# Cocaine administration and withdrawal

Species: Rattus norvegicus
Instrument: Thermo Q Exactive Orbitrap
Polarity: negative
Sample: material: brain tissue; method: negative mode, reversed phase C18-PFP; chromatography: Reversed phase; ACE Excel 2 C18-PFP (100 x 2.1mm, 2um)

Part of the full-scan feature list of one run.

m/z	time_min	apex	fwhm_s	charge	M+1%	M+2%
549.1	1.76	8.1e3	3	-	-	-
719.4	1.77	2.9e4	2	1	41	8
383.2	1.77	2.8e4	2	1	22	9
256.3	1.77	1.1e4	4	-	-	-
562.2	1.77	6.4e3	2	-	-	-
398.2	1.78	1.1e4	4	1	20	-
535.1	1.78	8.0e3	2	-	-	-
365.1	1.78	7.9e3	2	-	-	-
547.2	1.78	6.4e3	4	-	-	-
313.1	1.79	2.9e4	2	-	-	-
542.0	1.79	1.0e4	2	1	34	-
252.2	1.79	7.6e3	3	-	-	-
499.2	1.79	6.9e3	3	-	-	-
220.1	1.79	5.7e3	2	-	-	-
257.1	1.80	1.7e4	2	-	-	-
560.0	1.80	7.7e3	2	-	-	-
206.2	1.80	6.9e3	1	-	-	-
458.2	1.80	1.2e4	2	1	33	-
467.0	1.80	1.2e4	3	-	-	-
352.1	1.80	7.9e3	2	-	-	-
761.2	1.80	6.9e3	2	1	61	-
661.9	1.81	3.9e4	2	1	31	-
684.2	1.81	1.5e4	2	1	41	28
593.3	1.81	1.3e4	2	1	40	-
600.3	1.81	6.3e3	3	-	-	-
751.1	1.81	6.0e3	3	1	45	-
607.2	1.82	3.9e4	2	1	33	-
202.1	1.82	3.8e4	2	1	12	-
390.1	1.82	2.2e4	3	1	16	-
609.3	1.82	2.0e4	2	1	23	-
130.1	1.82	1.9e4	2	-	-	-
900.0	1.82	1.8e4	2	1	79	-
190.1	1.82	1.6e4	2	1	16	-
661.2	1.82	1.5e4	3	-	-	-
977.1	1.82	1.1e4	2	1	60	-
551.1	1.82	9.0e3	2	-	-	-
939.8	1.82	7.4e3	2	-	-	-
638.1	1.82	6.8e3	2	-	-	-
592.4	1.82	6.5e3	3	-	-	-
522.2	1.82	6.3e3	4	-	-	-
